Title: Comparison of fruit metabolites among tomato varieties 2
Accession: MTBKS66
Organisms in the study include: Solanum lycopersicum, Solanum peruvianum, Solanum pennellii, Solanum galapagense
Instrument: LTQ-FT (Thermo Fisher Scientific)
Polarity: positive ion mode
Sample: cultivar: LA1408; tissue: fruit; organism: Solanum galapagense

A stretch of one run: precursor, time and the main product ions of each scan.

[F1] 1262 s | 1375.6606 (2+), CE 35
1195.5686 ... 100

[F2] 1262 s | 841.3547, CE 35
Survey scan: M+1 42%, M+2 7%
464.2059 ... 8; 490.0873 ... 9; 508.0269 ... 5; 522.2106 ... 12; 603.1889 ... 6; 611.1196 ... 5; 626.2995 ... 18; 629.2665 ... 12; 643.2263 ... 9; 647.1781 ... 56; 652.1661 ... 40; 670.0696 ... 10; 679.1022 ... 66; 684.2463 ... 48; 773.2001 ... 5; 791.2932 ... 10; 805.1207 ... 6; 809.1838 ... 100; 823.1536 ... 4

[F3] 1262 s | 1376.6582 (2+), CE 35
1208.8414 ... 18; 1264.3690 ... 100

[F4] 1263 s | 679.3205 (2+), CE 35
401.2225 ... 7; 464.2332 ... 18; 490.0935 ... 16; 508.1146 ... 10; 522.2711 ... 31; 603.1035 ... 5; 611.1616 ... 7; 629.1868 ... 13; 643.1491 ... 8; 647.1592 ... 100; 661.1912 ... 6

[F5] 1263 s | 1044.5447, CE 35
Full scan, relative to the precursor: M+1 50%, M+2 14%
1026.4453 ... 100

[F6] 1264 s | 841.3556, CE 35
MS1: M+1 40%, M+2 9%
401.1843 ... 5; 464.3843 ... 7; 490.1641 ... 9; 522.2892 ... 15; 603.2628 ... 6; 611.2476 ... 6; 626.1719 ... 22; 629.2326 ... 11; 643.1417 ... 10; 647.3148 ... 65; 652.1595 ... 52; 661.0602 ... 4; 670.0790 ... 7; 679.1549 ... 96; 684.1301 ... 62; 773.1099 ... 7; 791.2911 ... 13; 805.1599 ... 8; 809.1719 ... 100; 823.2729 ... 6

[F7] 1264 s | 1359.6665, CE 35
1260.1664 ... 100

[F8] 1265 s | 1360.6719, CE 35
595.2711 ... 100; 1022.4010 ... 52; 1300.4840 ... 59

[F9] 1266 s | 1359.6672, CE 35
1033.6187 ... 47; 1311.6666 ... 100

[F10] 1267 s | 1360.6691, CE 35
472.2177 ... 47; 724.4926 ... 67; 741.3145 ... 29; 1180.7875 ... 100; 1197.5634 ... 45; 1300.3834 ... 20; 1341.9697 ... 82; 1342.9199 ... 66

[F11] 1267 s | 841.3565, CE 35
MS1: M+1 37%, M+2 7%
401.3020 ... 8; 464.2841 ... 11; 490.1035 ... 10; 522.1861 ... 12; 603.2037 ... 5; 611.1899 ... 10; 626.3146 ... 23; 629.2487 ... 10; 643.0894 ... 4; 647.2042 ... 83; 652.3098 ... 59; 669.9374 ... 5; 679.2156 ... 78; 683.6297 ... 10; 684.2379 ... 66; 773.1777 ... 14; 781.0844 ... 6; 791.3368 ... 27; 805.0930 ... 7; 809.2231 ... 100; 823.0427 ... 20

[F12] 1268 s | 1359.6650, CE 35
1197.5276 ... 100

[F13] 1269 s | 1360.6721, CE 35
696.7957 ... 54; 1021.4202 ... 49; 1022.3107 ... 100; 1123.4099 ... 43; 1213.3672 ... 28; 1342.2419 ... 57

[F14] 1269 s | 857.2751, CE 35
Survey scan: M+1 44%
303.1229 ... 95; 345.1522 ... 5; 465.0634 ... 4; 549.0721 ... 100; 611.0352 ... 5; 677.1836 ... 8; 692.8088 ... 6; 695.2283 ... 7; 710.9866 ... 63; 726.2430 ... 4; 838.5485 ... 6

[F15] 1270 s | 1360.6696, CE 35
1051.3409 ... 4; 1069.1733 ... 26; 1174.1599 ... 51; 1198.1438 ... 19; 1314.0925 ... 11; 1334.9132 ... 100

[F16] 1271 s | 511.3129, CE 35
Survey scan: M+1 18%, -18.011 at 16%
295.2156 ... 48; 305.1166 ... 23; 310.1511 ... 41; 313.1520 ... 26; 319.1341 ... 63; 349.2188 ... 61; 358.2427 ... 33; 364.1178 ... 54; 378.9069 ... 37; 383.0734 ... 26; 389.1179 ... 23; 402.4906 ... 54; 431.1974 ... 88; 442.8286 ... 32; 457.5409 ... 36; 465.2432 ... 36; 467.1769 ... 23; 468.2469 ... 34; 479.1658 ... 37; 486.7324 ... 25; 493.1037 ... 100; 494.2477 ... 64

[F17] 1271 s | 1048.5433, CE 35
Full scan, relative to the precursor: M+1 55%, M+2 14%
394.3003 ... 33; 412.4526 ... 100; 430.2410 ... 26; 574.4698 ... 40; 592.4935 ... 26; 736.1951 ... 8; 916.4658 ... 6; 1029.9276 ... 5; 1030.6021 ... 98

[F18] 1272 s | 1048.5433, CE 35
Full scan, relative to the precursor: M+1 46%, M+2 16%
394.4244 ... 18; 412.3547 ... 46; 430.4218 ... 11; 574.4965 ... 24; 592.4634 ... 7; 916.4064 ... 6; 1030.4581 ... 100

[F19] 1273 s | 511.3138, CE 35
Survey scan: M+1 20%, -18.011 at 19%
247.0133 ... 9; 274.0121 ... 13; 331.1876 ... 11; 344.1916 ... 14; 345.1124 ... 12; 346.1595 ... 26; 366.2485 ... 20; 378.9721 ... 34; 389.1185 ... 12; 398.4151 ... 20; 409.0385 ... 10; 420.7819 ... 16; 423.0859 ... 20; 426.2536 ... 12; 465.0991 ... 30; 468.2010 ... 11; 475.3454 ... 70; 483.2342 ... 31; 493.1280 ... 100; 493.8541 ... 9; 495.1088 ... 31; 502.3347 ... 17

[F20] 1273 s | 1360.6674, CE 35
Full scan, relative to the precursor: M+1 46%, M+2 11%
574.4584 ... 22; 1069.4917 ... 41; 1147.8777 ... 100; 1229.5684 ... 51; 1250.2954 ... 88

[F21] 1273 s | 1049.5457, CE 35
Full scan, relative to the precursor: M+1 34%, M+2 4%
394.3016 ... 7; 395.4364 ... 5; 412.3049 ... 12; 413.3225 ... 14; 574.4913 ... 4; 575.5818 ... 11; 1030.4500 ... 6; 1031.5171 ... 100

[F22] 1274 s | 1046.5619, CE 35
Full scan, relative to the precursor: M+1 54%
1028.4928 ... 100; 1029.5551 ... 5

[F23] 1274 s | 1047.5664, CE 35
1029.4951 ... 100

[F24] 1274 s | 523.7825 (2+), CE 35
256.1820 ... 7; 257.3154 ... 26; 274.6088 ... 14; 275.3661 ... 25; 325.7641 ... 8; 342.1715 ... 13; 343.3594 ... 8; 361.1772 ... 30; 362.4370 ... 18; 374.1980 ... 7; 375.4042 ... 47; 376.2841 ... 100; 394.1449 ... 18; 411.2239 ... 28; 420.1436 ... 10; 442.7795 ... 13; 477.0435 ... 12; 479.5491 ... 8; 505.2111 ... 61; 595.1644 ... 10; 626.5190 ... 10; 885.5971 ... 9

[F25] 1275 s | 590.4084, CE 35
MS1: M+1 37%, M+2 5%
255.2186 ... 13; 572.4048 ... 100; 573.4327 ... 7

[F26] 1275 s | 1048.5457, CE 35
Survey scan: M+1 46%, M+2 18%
574.5118 ... 4; 1029.6639 ... 29; 1030.4880 ... 100

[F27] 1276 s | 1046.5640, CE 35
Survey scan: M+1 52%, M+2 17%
1028.5021 ... 100; 1029.5380 ... 4

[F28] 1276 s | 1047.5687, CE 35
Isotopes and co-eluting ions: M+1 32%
1029.4626 ... 100

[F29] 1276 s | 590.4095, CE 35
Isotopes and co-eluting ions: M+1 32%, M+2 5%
255.2826 ... 13; 572.4252 ... 100; 573.4942 ... 5

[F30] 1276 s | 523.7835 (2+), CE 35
213.3344 ... 14; 257.4254 ... 14; 274.3217 ... 10; 275.3668 ... 22; 361.2548 ... 32; 362.2835 ... 23; 373.7228 ... 12; 375.4096 ... 45; 376.3129 ... 100; 394.1328 ... 29; 410.6683 ... 12; 411.3834 ... 31; 421.5007 ... 9; 434.9748 ... 12; 476.9979 ... 20; 478.2737 ... 12; 487.0892 ... 21; 492.0342 ... 13; 495.1146 ... 10; 505.2399 ... 67; 506.3068 ... 28; 880.6313 ... 10

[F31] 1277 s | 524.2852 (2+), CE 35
223.2727 ... 16; 256.3934 ... 24; 274.2960 ... 19; 276.2921 ... 16; 299.6122 ... 19; 343.4027 ... 22; 362.1287 ... 43; 376.3866 ... 15; 377.0248 ... 25; 411.2328 ... 100; 437.2858 ... 13; 443.2233 ... 45; 445.1940 ... 16; 449.3934 ... 18; 469.1879 ... 34; 477.1769 ... 23; 480.1366 ... 63; 492.3802 ... 37; 506.2526 ... 57; 573.6226 ... 15; 700.3589 ... 28; 728.4236 ... 23

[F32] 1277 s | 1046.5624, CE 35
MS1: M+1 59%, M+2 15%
1028.4625 ... 100; 1029.5178 ... 5

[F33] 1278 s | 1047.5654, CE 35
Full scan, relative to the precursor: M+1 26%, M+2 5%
1029.5024 ... 100

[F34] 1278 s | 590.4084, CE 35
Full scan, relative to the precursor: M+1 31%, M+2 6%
255.2178 ... 11; 572.4194 ... 100; 573.4778 ... 6

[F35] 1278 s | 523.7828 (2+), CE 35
256.6841 ... 6; 257.5314 ... 6; 275.1925 ... 10; 291.1731 ... 7; 358.5708 ... 6; 362.3180 ... 11; 374.2022 ... 24; 375.2288 ... 50; 376.2603 ... 100; 391.8839 ... 9; 393.3076 ... 12; 394.1457 ... 17; 411.1664 ... 17; 435.0777 ... 13; 443.2002 ... 7; 463.8693 ... 7; 477.1732 ... 17; 480.1949 ... 6; 487.2333 ... 8; 505.2791 ... 28; 506.3062 ... 11; 572.4425 ... 8

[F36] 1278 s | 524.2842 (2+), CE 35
214.1966 ... 20; 262.3004 ... 15; 301.0640 ... 16; 345.0689 ... 13; 359.2867 ... 16; 362.3082 ... 100; 375.1847 ... 23; 376.4077 ... 37; 377.4133 ... 28; 392.1233 ... 20; 411.3298 ... 25; 464.2800 ... 29; 473.6956 ... 15; 478.3104 ... 14; 479.9869 ... 25; 489.0488 ... 13; 491.9328 ... 19; 498.8185 ... 19; 506.3452 ... 82; 508.3406 ... 15; 514.8232 ... 20; 634.3096 ... 12

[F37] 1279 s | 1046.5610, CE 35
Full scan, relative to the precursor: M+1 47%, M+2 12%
1028.4760 ... 100

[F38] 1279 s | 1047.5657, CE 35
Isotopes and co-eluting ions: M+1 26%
1029.5103 ... 100

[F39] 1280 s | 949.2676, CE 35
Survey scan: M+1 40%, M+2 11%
303.1464 ... 100; 321.1222 ... 33; 339.3712 ... 21; 447.2271 ... 21; 488.2797 ... 20; 568.7650 ... 17; 589.3319 ... 48; 623.2414 ... 83; 624.2033 ... 36; 685.2441 ... 22; 728.2036 ... 25; 757.4252 ... 19; 787.2662 ... 71; 794.8790 ... 35; 802.6216 ... 41; 851.7076 ... 18; 888.3951 ... 23; 913.3155 ... 40; 916.3314 ... 16; 920.9532 ... 31; 928.4393 ... 22; 930.8046 ... 73

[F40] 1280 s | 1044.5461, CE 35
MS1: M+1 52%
1026.5048 ... 100

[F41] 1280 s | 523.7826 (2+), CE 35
291.1950 ... 4; 361.9446 ... 5; 373.1419 ... 6; 374.2678 ... 13; 375.1914 ... 40; 376.2158 ... 100; 377.1118 ... 4; 393.4028 ... 6; 394.0787 ... 17; 433.0132 ... 6; 469.2452 ... 8; 471.1964 ... 4; 487.1310 ... 5; 505.1699 ... 29; 506.2020 ... 7

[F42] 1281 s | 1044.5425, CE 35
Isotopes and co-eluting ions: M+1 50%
1026.4309 ... 100

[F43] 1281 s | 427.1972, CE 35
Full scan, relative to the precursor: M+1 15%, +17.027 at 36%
135.9787 ... 8; 215.2691 ... 4; 317.1688 ... 19; 408.3999 ... 95; 409.4179 ... 100

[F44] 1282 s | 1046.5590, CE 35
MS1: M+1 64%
1028.5100 ... 100

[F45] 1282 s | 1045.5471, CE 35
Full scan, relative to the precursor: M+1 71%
1027.4651 ... 100

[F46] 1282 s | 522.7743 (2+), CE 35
373.2188 ... 16; 374.3605 ... 21; 375.2134 ... 100; 376.1971 ... 7; 392.6367 ... 8; 393.2522 ... 11; 504.1227 ... 12

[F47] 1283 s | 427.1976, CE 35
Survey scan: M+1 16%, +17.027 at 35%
233.1729 ... 6; 317.2770 ... 32; 327.4045 ... 5; 408.3542 ... 100; 409.4364 ... 91

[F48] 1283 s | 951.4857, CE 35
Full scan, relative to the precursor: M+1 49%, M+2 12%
363.1497 ... 18; 438.3381 ... 12; 539.4120 ... 29; 572.3171 ... 100; 626.2880 ... 22; 642.1664 ... 75; 763.9378 ... 79; 789.4330 ... 16; 861.4804 ... 9; 865.3068 ... 24; 888.1818 ... 38; 907.3395 ... 42; 911.2898 ... 27; 919.4095 ... 23; 933.7352 ... 67

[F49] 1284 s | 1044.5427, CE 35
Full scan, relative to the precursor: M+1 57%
1026.4983 ... 100

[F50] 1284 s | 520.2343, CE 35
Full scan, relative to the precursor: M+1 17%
288.2487 ... 4; 373.2136 ... 100; 391.1708 ... 13; 502.1956 ... 7

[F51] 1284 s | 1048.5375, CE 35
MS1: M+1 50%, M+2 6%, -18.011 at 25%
412.4273 ... 14; 430.4191 ... 18; 574.4666 ... 8; 592.2485 ... 11; 885.8167 ... 4; 886.4907 ... 7; 915.7980 ... 4; 916.4915 ... 15; 1029.9198 ... 33; 1030.5833 ... 100

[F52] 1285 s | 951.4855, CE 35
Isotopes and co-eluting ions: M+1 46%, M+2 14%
313.1932 ... 49; 517.4426 ... 14; 623.9797 ... 45; 628.1072 ... 64; 686.1816 ... 56; 787.2206 ... 32; 791.2474 ... 21; 821.5663 ... 48; 878.4844 ... 52; 907.4007 ... 25; 908.8155 ... 31; 909.6589 ... 42; 923.5280 ... 18; 933.3630 ... 24; 939.5139 ... 100

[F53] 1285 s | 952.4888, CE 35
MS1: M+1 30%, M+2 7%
302.2199 ... 12; 467.3719 ... 12; 496.5437 ... 15; 567.1959 ... 14; 573.2277 ... 11; 596.1900 ... 15; 628.3852 ... 12; 630.3411 ... 15; 647.4642 ... 29; 748.2582 ... 19; 791.3383 ... 43; 823.1907 ... 100; 827.2763 ... 17; 845.0137 ... 40; 845.7398 ... 31; 863.5505 ... 24; 875.9617 ... 18; 877.1291 ... 26; 887.3852 ... 33; 898.6208 ... 11; 920.2602 ... 75; 934.2531 ... 60

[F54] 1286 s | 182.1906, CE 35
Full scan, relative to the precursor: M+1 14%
83.1163 ... 7; 100.0615 ... 100

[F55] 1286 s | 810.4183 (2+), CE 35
666.0143 ... 14; 680.0535 ... 54; 680.9573 ... 7; 722.6196 ... 14; 728.0421 ... 4; 736.5343 ... 100; 737.3705 ... 11; 788.0454 ... 17; 792.8398 ... 4; 793.6135 ... 7; 994.4297 ... 5; 1065.4412 ... 9; 1164.5327 ... 17; 1165.5946 ... 10; 1221.4718 ... 7; 1222.5764 ... 5

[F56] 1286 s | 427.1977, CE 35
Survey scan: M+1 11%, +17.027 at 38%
136.1151 ... 5; 182.0945 ... 5; 183.8168 ... 10; 215.1376 ... 12; 233.2214 ... 13; 243.2556 ... 10; 271.0739 ... 6; 274.2208 ... 4; 299.1957 ... 4; 317.3368 ... 100; 318.9852 ... 5; 383.3171 ... 9; 385.9372 ... 4; 391.2112 ... 15; 396.3279 ... 6; 406.5012 ... 7; 408.3592 ... 57; 409.4858 ... 78

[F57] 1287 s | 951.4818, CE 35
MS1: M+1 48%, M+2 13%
463.1241 ... 10; 490.1520 ... 20; 586.2371 ... 15; 644.3113 ... 45; 871.4332 ... 42; 872.2949 ... 100; 886.5256 ... 37; 889.2227 ... 23; 905.5121 ... 36

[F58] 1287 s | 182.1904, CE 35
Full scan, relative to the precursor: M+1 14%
54.9538 ... 16; 83.0336 ... 100

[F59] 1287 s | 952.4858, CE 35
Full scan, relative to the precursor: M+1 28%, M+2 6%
467.2529 ... 9; 491.9205 ... 14; 507.0450 ... 25; 522.2542 ... 16; 627.2220 ... 11; 630.1115 ... 9; 631.5443 ... 8; 645.2028 ... 30; 716.2746 ... 28; 745.2318 ... 11; 790.0264 ... 19; 791.3171 ... 43; 797.1029 ... 16; 816.4700 ... 10; 823.2172 ... 100; 845.4250 ... 25; 877.2773 ... 29; 878.5402 ... 11; 891.4454 ... 13; 902.0853 ... 18; 920.1931 ... 48; 934.2664 ... 21

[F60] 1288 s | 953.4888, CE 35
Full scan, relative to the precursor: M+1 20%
383.0525 ... 7; 423.5049 ... 6; 460.1804 ... 6; 467.1895 ... 6; 522.8549 ... 34; 645.9894 ... 21; 648.1459 ... 6; 764.2768 ... 9; 790.3008 ... 18; 791.4300 ... 20; 792.1614 ... 14; 792.8643 ... 16; 806.3730 ... 6; 822.3366 ... 15; 824.1094 ... 100; 832.2582 ... 8; 878.0894 ... 12; 889.2270 ... 95; 909.4363 ... 11; 921.2476 ... 31; 934.7820 ... 18; 935.5112 ... 18

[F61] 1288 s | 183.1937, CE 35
83.0259 ... 5; 84.1072 ... 6; 100.1201 ... 96; 101.1051 ... 100

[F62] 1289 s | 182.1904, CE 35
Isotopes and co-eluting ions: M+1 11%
83.0576 ... 5; 100.2215 ... 100

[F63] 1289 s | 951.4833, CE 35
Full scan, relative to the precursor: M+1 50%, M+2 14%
352.2146 ... 31; 438.2637 ... 13; 460.3881 ... 62; 461.1201 ... 24; 523.2250 ... 51; 593.4159 ... 19; 613.4452 ... 14; 651.3475 ... 24; 659.3713 ... 12; 667.4435 ... 35; 696.3262 ... 17; 717.2856 ... 25; 752.6255 ... 18; 765.8719 ... 53; 771.2795 ... 49; 812.0587 ... 16; 838.3339 ... 22; 893.7483 ... 16; 902.2377 ... 76; 915.5131 ... 17; 919.0646 ... 100; 933.5364 ... 26
